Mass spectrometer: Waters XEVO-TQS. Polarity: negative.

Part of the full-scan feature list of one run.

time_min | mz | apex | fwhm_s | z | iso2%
12.12 | 338.725 | 3.8e6 | 42 | - | -
12.12 | 220.932 | 3.7e6 | 87 | - | -
12.12 | 94.424 | 3.3e6 | 108 | - | -
12.17 | 94.616 | 1.0e7 | 105 | - | -
12.17 | 173.108 | 8.5e6 | 90 | - | -
12.17 | 154.798 | 6.4e6 | 100 | - | -
12.17 | 154.990 | 6.0e6 | 119 | - | -
12.17 | 95.320 | 5.1e6 | 113 | - | -
12.17 | 311.326 | 4.8e6 | 84 | - | -
12.17 | 118.561 | 4.6e6 | 105 | - | -
12.17 | 264.849 | 4.4e6 | 74 | - | -
12.17 | 265.233 | 4.4e6 | 105 | - | -
12.17 | 156.527 | 4.2e6 | 179 | - | -
12.17 | 451.518 | 4.0e6 | 45 | - | -
12.17 | 135.975 | 3.7e6 | 121 | - | -
12.17 | 339.109 | 3.5e6 | 190 | - | -
12.17 | 293.273 | 3.5e6 | 45 | - | -
12.17 | 264.657 | 3.4e6 | 179 | - | -
12.17 | 452.158 | 3.0e6 | 84 | - | -
12.17 | 179.703 | 2.9e6 | 92 | - | -
12.17 | 232.647 | 2.4e6 | 45 | - | -
12.17 | 454.398 | 2.4e6 | 21 | - | -
12.17 | 220.804 | 2.3e6 | 18 | - | -
12.17 | 398.899 | 2.3e6 | 29 | - | -
12.21 | 264.721 | 4.4e6 | 121 | - | -
12.21 | 154.478 | 4.4e6 | 134 | - | -
12.21 | 198.845 | 2.9e6 | 71 | - | -
12.21 | 174.773 | 2.4e6 | 13 | - | -
12.25 | 173.044 | 1.1e7 | 82 | - | -
12.25 | 172.660 | 9.7e6 | 111 | - | -
12.25 | 172.916 | 9.4e6 | 148 | - | -
12.25 | 154.606 | 6.5e6 | 129 | - | -
12.25 | 196.924 | 6.1e6 | 100 | - | -
12.25 | 196.796 | 5.9e6 | 116 | - | -
12.25 | 155.182 | 5.2e6 | 132 | - | -
12.25 | 135.911 | 5.1e6 | 97 | - | -
12.25 | 155.246 | 4.0e6 | 129 | - | -
12.25 | 265.169 | 3.8e6 | 153 | - | -
12.25 | 199.037 | 3.4e6 | 66 | - | -
12.25 | 296.730 | 2.5e6 | 24 | - | -
12.25 | 157.359 | 2.3e6 | 29 | - | -
12.30 | 196.988 | 6.4e6 | 32 | - | -
12.30 | 197.180 | 5.3e6 | 61 | - | -
12.30 | 154.542 | 5.2e6 | 45 | - | -
12.30 | 173.300 | 4.7e6 | 105 | - | -
12.30 | 196.732 | 4.5e6 | 129 | - | -
12.30 | 264.977 | 4.4e6 | 119 | - | -
12.30 | 197.244 | 4.2e6 | 76 | - | -
12.30 | 255.822 | 3.8e6 | 105 | - | -
12.30 | 280.917 | 2.9e6 | 32 | - | -
12.30 | 265.425 | 2.4e6 | 69 | - | -
12.34 | 95.064 | 1.4e7 | 92 | - | -
12.34 | 94.744 | 1.2e7 | 113 | - | -
12.34 | 94.488 | 7.0e6 | 105 | - | -
12.34 | 157.231 | 6.4e6 | 55 | - | -
12.34 | 118.945 | 6.4e6 | 87 | - | -
12.34 | 156.975 | 6.2e6 | 145 | - | -
12.34 | 156.719 | 6.0e6 | 95 | - | -
12.34 | 157.295 | 4.3e6 | 66 | - | -
12.34 | 198.909 | 4.2e6 | 26 | - | -
12.34 | 196.604 | 3.9e6 | 121 | - | -
12.34 | 284.118 | 3.5e6 | 184 | - | -
12.34 | 221.188 | 2.9e6 | 24 | - | -
12.34 | 451.582 | 2.7e6 | 53 | - | -
12.34 | 266.833 | 2.4e6 | 21 | - | -
12.34 | 220.612 | 2.3e6 | 13 | - | -
12.38 | 76.817 | 8.8e6 | 108 | - | -
12.38 | 119.201 | 7.5e6 | 53 | - | -
12.38 | 118.881 | 6.8e6 | 97 | - | -
12.38 | 119.265 | 5.9e6 | 87 | - | -
12.38 | 196.860 | 5.8e6 | 119 | - | -
12.38 | 197.116 | 5.1e6 | 66 | - | -
12.38 | 420.727 | 4.7e6 | 113 | - | -
12.38 | 284.246 | 3.2e6 | 177 | - | -
12.38 | 296.922 | 3.1e6 | 90 | - | -
12.38 | 265.361 | 3.0e6 | 111 | - | -
12.38 | 227.142 | 2.8e6 | 40 | - | -
12.38 | 220.996 | 2.6e6 | 105 | - | -
12.43 | 77.009 | 9.4e6 | 97 | - | -
12.43 | 76.625 | 7.9e6 | 42 | - | -
12.43 | 118.817 | 6.9e6 | 87 | - | -
12.43 | 421.047 | 4.8e6 | 97 | - | -
12.43 | 421.111 | 4.1e6 | 18 | - | -
12.43 | 296.794 | 3.1e6 | 53 | - | -
12.43 | 156.463 | 2.9e6 | 116 | - | -
12.43 | 498.887 | 2.9e6 | 155 | - | -
12.43 | 179.639 | 2.6e6 | 95 | - | -
12.43 | 452.030 | 2.5e6 | 24 | - | -
12.43 | 338.597 | 2.4e6 | 82 | - | -
12.47 | 118.753 | 5.8e6 | 95 | - | -
12.47 | 118.625 | 4.6e6 | 100 | - | -
12.47 | 310.813 | 4.6e6 | 90 | - | -
12.47 | 311.070 | 4.3e6 | 169 | - | -
12.47 | 135.847 | 4.1e6 | 142 | - | -
12.47 | 265.297 | 4.0e6 | 126 | - | -
12.47 | 324.769 | 3.7e6 | 158 | - | -
12.47 | 498.631 | 3.6e6 | 26 | - | -
12.47 | 292.761 | 3.4e6 | 169 | - | -
12.47 | 293.017 | 3.3e6 | 76 | - | -
12.47 | 233.031 | 3.1e6 | 134 | - | -
12.47 | 311.390 | 2.9e6 | 148 | - | -
12.47 | 278.741 | 2.3e6 | 55 | - | -
12.52 | 155.054 | 6.5e6 | 113 | - | -
12.52 | 324.833 | 5.5e6 | 50 | - | -
12.52 | 265.041 | 5.5e6 | 87 | - | -
12.52 | 310.621 | 3.2e6 | 79 | - | -
12.52 | 325.473 | 2.7e6 | 74 | - | -
12.52 | 424.888 | 2.4e6 | 13 | - | -
12.56 | 154.926 | 6.5e6 | 148 | - | -
12.56 | 324.961 | 5.8e6 | 103 | - | -
12.56 | 172.468 | 5.3e6 | 121 | - | -
12.56 | 278.677 | 3.1e6 | 21 | - | -
12.56 | 297.178 | 3.1e6 | 50 | - | -
12.56 | 232.967 | 2.5e6 | 87 | - | -
12.56 | 576.148 | 2.3e6 | 32 | - | -
12.60 | 284.502 | 4.0e6 | 53 | - | -
12.60 | 204.799 | 4.0e6 | 26 | - | -
12.60 | 135.591 | 3.6e6 | 95 | - | -
12.60 | 179.959 | 3.4e6 | 187 | - | -
12.60 | 232.775 | 2.6e6 | 45 | - | -
12.60 | 292.697 | 2.5e6 | 58 | - | -
12.60 | 398.771 | 2.5e6 | 40 | - | -
12.65 | 172.788 | 9.9e6 | 116 | - | -
12.65 | 157.039 | 7.3e6 | 150 | - | -
12.65 | 256.398 | 4.7e6 | 69 | - | -
12.65 | 421.176 | 4.5e6 | 79 | - | -
12.65 | 135.655 | 4.4e6 | 84 | - | -
12.65 | 310.749 | 4.4e6 | 42 | - | -
12.65 | 421.304 | 4.2e6 | 116 | - | -
12.65 | 197.308 | 4.1e6 | 87 | - | -
12.65 | 339.301 | 3.9e6 | 47 | - | -
12.65 | 136.104 | 3.7e6 | 140 | - | -
12.65 | 198.973 | 3.1e6 | 42 | - | -
12.65 | 117.025 | 2.4e6 | 55 | - | -
12.69 | 173.172 | 8.3e6 | 40 | - | -
12.69 | 173.236 | 6.8e6 | 24 | - | -
12.69 | 156.847 | 6.5e6 | 163 | - | -
12.69 | 325.281 | 5.6e6 | 45 | - | -
12.69 | 196.668 | 5.4e6 | 55 | - | -
12.69 | 499.079 | 2.8e6 | 26 | - | -
12.69 | 479.683 | 2.3e6 | 42 | - | -
12.74 | 172.852 | 9.6e6 | 124 | - | -
12.74 | 284.310 | 3.2e6 | 148 | - | -
12.78 | 156.783 | 7.4e6 | 95 | - | -
12.78 | 310.877 | 4.4e6 | 100 | - | -
12.78 | 420.663 | 4.1e6 | 145 | - | -
12.78 | 264.913 | 4.0e6 | 29 | - | -
12.78 | 339.365 | 3.6e6 | 58 | - | -
12.78 | 284.054 | 3.6e6 | 155 | - | -
12.78 | 270.867 | 2.9e6 | 16 | - | -
12.78 | 398.835 | 2.9e6 | 61 | - | -
12.78 | 233.096 | 2.7e6 | 26 | - | -
12.78 | 249.036 | 2.7e6 | 26 | - | -
12.78 | 253.133 | 2.6e6 | 29 | - | -
12.78 | 293.273 | 2.4e6 | 26 | - | -
12.82 | 255.566 | 6.7e6 | 216 | - | -
12.82 | 338.853 | 3.5e6 | 206 | - | -
12.82 | 176.822 | 3.5e6 | 58 | - | -
12.82 | 292.889 | 3.5e6 | 140 | - | -
12.82 | 352.744 | 3.0e6 | 21 | - | -
12.82 | 232.711 | 2.8e6 | 103 | - | -
12.82 | 196.476 | 2.7e6 | 32 | - | -
12.82 | 241.162 | 2.5e6 | 26 | - | -
12.82 | 116.769 | 2.5e6 | 40 | - | -
12.87 | 479.171 | 4.9e6 | 66 | - | -
12.87 | 255.694 | 4.2e6 | 32 | - | -
12.87 | 254.542 | 3.7e6 | 100 | - | -
12.87 | 282.582 | 3.5e6 | 63 | - | -
12.87 | 256.590 | 3.4e6 | 87 | - | -
12.87 | 292.633 | 2.6e6 | 24 | - | -
12.87 | 256.975 | 2.5e6 | 95 | - | -
12.87 | 421.496 | 2.3e6 | 26 | - | -
12.91 | 154.670 | 7.5e6 | 26 | - | -
12.91 | 179.767 | 4.3e6 | 69 | - | -
12.91 | 232.583 | 3.8e6 | 63 | - | -
12.91 | 292.953 | 3.3e6 | 132 | - | -
12.91 | 269.010 | 3.3e6 | 24 | - | -
12.91 | 176.758 | 3.0e6 | 13 | - | -
12.91 | 399.091 | 2.8e6 | 42 | - | -
12.91 | 180.279 | 2.8e6 | 24 | - | -
12.91 | 257.167 | 2.5e6 | 21 | - | -
12.96 | 255.950 | 3.8e6 | 137 | - | -
12.96 | 283.990 | 3.3e6 | 142 | - | -
12.96 | 283.862 | 3.3e6 | 182 | - | -
12.96 | 479.491 | 3.2e6 | 79 | - | -
12.96 | 280.981 | 3.0e6 | 37 | - | -
12.96 | 176.950 | 2.5e6 | 63 | - | -
12.96 | 298.970 | 2.4e6 | 29 | - | -
13.00 | 172.724 | 9.5e6 | 108 | - | -
13.00 | 172.596 | 7.8e6 | 97 | - | -
13.00 | 311.262 | 4.1e6 | 150 | - | -
13.00 | 151.341 | 3.6e6 | 158 | - | -
13.00 | 220.740 | 3.0e6 | 87 | - | -
13.00 | 196.540 | 2.7e6 | 42 | - | -
13.00 | 180.343 | 2.3e6 | 21 | - | -
13.04 | 172.532 | 7.7e6 | 103 | - | -
13.04 | 199.101 | 3.2e6 | 134 | - | -
13.04 | 115.040 | 2.9e6 | 16 | - | -
13.04 | 277.012 | 2.3e6 | 24 | - | -
13.09 | 297.050 | 3.3e6 | 103 | - | -
13.09 | 310.685 | 2.9e6 | 40 | - | -
13.09 | 324.577 | 2.4e6 | 40 | - | -
13.09 | 293.017 | 2.3e6 | 66 | - | -
13.13 | 498.439 | 3.5e6 | 97 | - | -
13.13 | 424.824 | 3.0e6 | 24 | - | -
13.13 | 352.936 | 2.5e6 | 63 | - | -
13.18 | 284.182 | 3.6e6 | 179 | - | -
13.18 | 421.368 | 3.6e6 | 126 | - | -
13.18 | 58.442 | 3.5e6 | 29 | - | -
13.18 | 449.597 | 3.5e6 | 82 | - | -
13.18 | 284.054 | 3.1e6 | 24 | - | -
13.18 | 256.911 | 2.3e6 | 29 | - | -
13.22 | 498.375 | 3.8e6 | 47 | - | -
13.22 | 156.463 | 3.6e6 | 21 | - | -
13.22 | 232.839 | 3.6e6 | 97 | - | -
13.22 | 338.789 | 3.1e6 | 129 | - | -
13.22 | 232.647 | 2.4e6 | 24 | - | -
13.26 | 292.825 | 3.5e6 | 79 | - | -
13.26 | 135.655 | 3.2e6 | 40 | - | -
13.26 | 398.643 | 2.6e6 | 42 | - | -
13.26 | 177.014 | 2.3e6 | 61 | - | -
13.26 | 241.290 | 2.3e6 | 26 | - | -
13.31 | 421.240 | 3.4e6 | 79 | - | -
13.35 | 221.060 | 2.6e6 | 66 | - | -
13.35 | 420.983 | 2.4e6 | 16 | - | -
13.39 | 257.039 | 3.2e6 | 50 | - | -
13.39 | 336.932 | 2.8e6 | 29 | - | -
13.44 | 420.599 | 3.0e6 | 74 | - | -
13.44 | 192.763 | 2.8e6 | 29 | - | -
13.53 | 256.655 | 3.1e6 | 61 | - | -
13.53 | 192.955 | 3.0e6 | 90 | - | -
13.53 | 451.518 | 2.7e6 | 29 | - | -
13.53 | 265.361 | 2.4e6 | 47 | - | -
13.53 | 146.987 | 2.3e6 | 13 | - | -
13.57 | 256.718 | 3.3e6 | 95 | - | -
13.57 | 310.813 | 2.3e6 | 79 | - | -
13.61 | 135.911 | 3.6e6 | 55 | - | -
13.61 | 253.069 | 3.3e6 | 45 | - | -
13.61 | 193.147 | 2.8e6 | 34 | - | -
13.61 | 253.005 | 2.6e6 | 45 | - | -
13.61 | 141.353 | 2.3e6 | 18 | - | -
13.66 | 398.707 | 3.5e6 | 34 | - | -
13.66 | 293.081 | 3.4e6 | 71 | - | -
13.70 | 136.104 | 3.5e6 | 21 | - | -
13.75 | 197.180 | 3.9e6 | 29 | - | -
13.75 | 283.926 | 3.0e6 | 140 | - | -
13.75 | 252.877 | 2.6e6 | 87 | - | -
13.79 | 196.604 | 2.9e6 | 24 | - | -
13.79 | 156.463 | 2.8e6 | 21 | - | -
13.79 | 254.542 | 2.8e6 | 37 | - | -
13.79 | 253.133 | 2.8e6 | 34 | - | -
13.83 | 198.909 | 2.5e6 | 26 | - | -
13.83 | 116.640 | 2.4e6 | 24 | - | -
13.88 | 221.124 | 2.5e6 | 34 | - | -
13.92 | 135.847 | 3.2e6 | 34 | - | -
13.92 | 310.941 | 2.5e6 | 16 | - | -
13.92 | 220.868 | 2.4e6 | 13 | - | -
13.92 | 179.575 | 2.4e6 | 29 | - | -
13.92 | 310.749 | 2.3e6 | 61 | - | -
13.97 | 157.295 | 2.8e6 | 26 | - | -
13.97 | 352.808 | 2.6e6 | 50 | - | -
13.97 | 118.817 | 2.5e6 | 45 | - | -
14.01 | 218.051 | 3.1e6 | 74 | - | -
14.01 | 380.783 | 2.8e6 | 45 | - | -
14.01 | 117.025 | 2.5e6 | 42 | - | -
14.01 | 237.001 | 2.4e6 | 37 | - | -
14.05 | 201.086 | 4.8e6 | 61 | - | -
14.05 | 192.891 | 2.9e6 | 47 | - | -
14.05 | 314.782 | 2.6e6 | 18 | - | -
14.05 | 116.833 | 2.6e6 | 79 | - | -
14.05 | 256.655 | 2.5e6 | 37 | - | -
14.05 | 374.509 | 2.3e6 | 45 | - | -
14.10 | 338.661 | 3.7e6 | 153 | - | -
14.10 | 421.047 | 3.4e6 | 58 | - | -
14.10 | 119.265 | 2.3e6 | 29 | - | -
14.10 | 374.445 | 2.2e6 | 40 | - | -
14.14 | 237.129 | 2.8e6 | 37 | - | -
14.14 | 292.825 | 2.5e6 | 18 | - | -
14.14 | 114.848 | 2.3e6 | 21 | - | -
14.14 | 477.635 | 2.3e6 | 26 | - | -
14.19 | 255.950 | 3.3e6 | 29 | - | -
14.19 | 147.179 | 2.8e6 | 63 | - | -
14.19 | 398.771 | 2.6e6 | 47 | - | -
14.19 | 231.943 | 2.6e6 | 29 | - | -
14.19 | 265.169 | 2.5e6 | 21 | - | -
14.19 | 200.573 | 2.5e6 | 37 | - | -
14.23 | 399.027 | 2.9e6 | 21 | - | -
14.23 | 397.170 | 2.6e6 | 16 | - | -
14.23 | 399.219 | 2.5e6 | 69 | - | -
14.23 | 381.359 | 2.5e6 | 26 | - | -
14.23 | 284.438 | 2.4e6 | 34 | - | -
14.23 | 220.932 | 2.4e6 | 21 | - | -
14.27 | 298.522 | 4.6e6 | 55 | - | -
14.27 | 179.895 | 3.6e6 | 32 | - | -
14.27 | 375.085 | 2.9e6 | 29 | - | -
14.27 | 219.651 | 2.6e6 | 24 | - | -
14.27 | 256.783 | 2.4e6 | 32 | - | -
14.27 | 398.899 | 2.3e6 | 32 | - | -
14.27 | 237.065 | 2.3e6 | 74 | - | -
14.32 | 374.701 | 3.1e6 | 32 | - | -
14.32 | 116.769 | 2.6e6 | 50 | - | -
14.32 | 264.849 | 2.6e6 | 87 | - | -
14.36 | 231.687 | 3.5e6 | 21 | - | -
14.36 | 374.765 | 2.6e6 | 63 | - | -
14.36 | 241.098 | 2.3e6 | 40 | - | -
14.36 | 479.555 | 2.2e6 | 55 | - | -
14.41 | 284.246 | 2.9e6 | 32 | - | -
14.41 | 217.603 | 2.4e6 | 16 | - | -
14.45 | 283.990 | 2.5e6 | 26 | - | -
14.45 | 339.237 | 2.5e6 | 45 | - | -
14.49 | 219.907 | 3.2e6 | 29 | - | -
14.49 | 380.911 | 2.5e6 | 29 | - | -
14.54 | 94.552 | 2.9e6 | 29 | - | -
14.54 | 197.180 | 2.7e6 | 16 | - | -
14.62 | 311.133 | 2.8e6 | 16 | - | -
14.62 | 116.897 | 2.5e6 | 11 | - | -
14.67 | 219.715 | 2.3e6 | 21 | - | -
14.71 | 176.822 | 2.3e6 | 18 | - | -
14.76 | 498.311 | 2.6e6 | 100 | - | -
14.76 | 168.947 | 2.3e6 | 32 | - | -
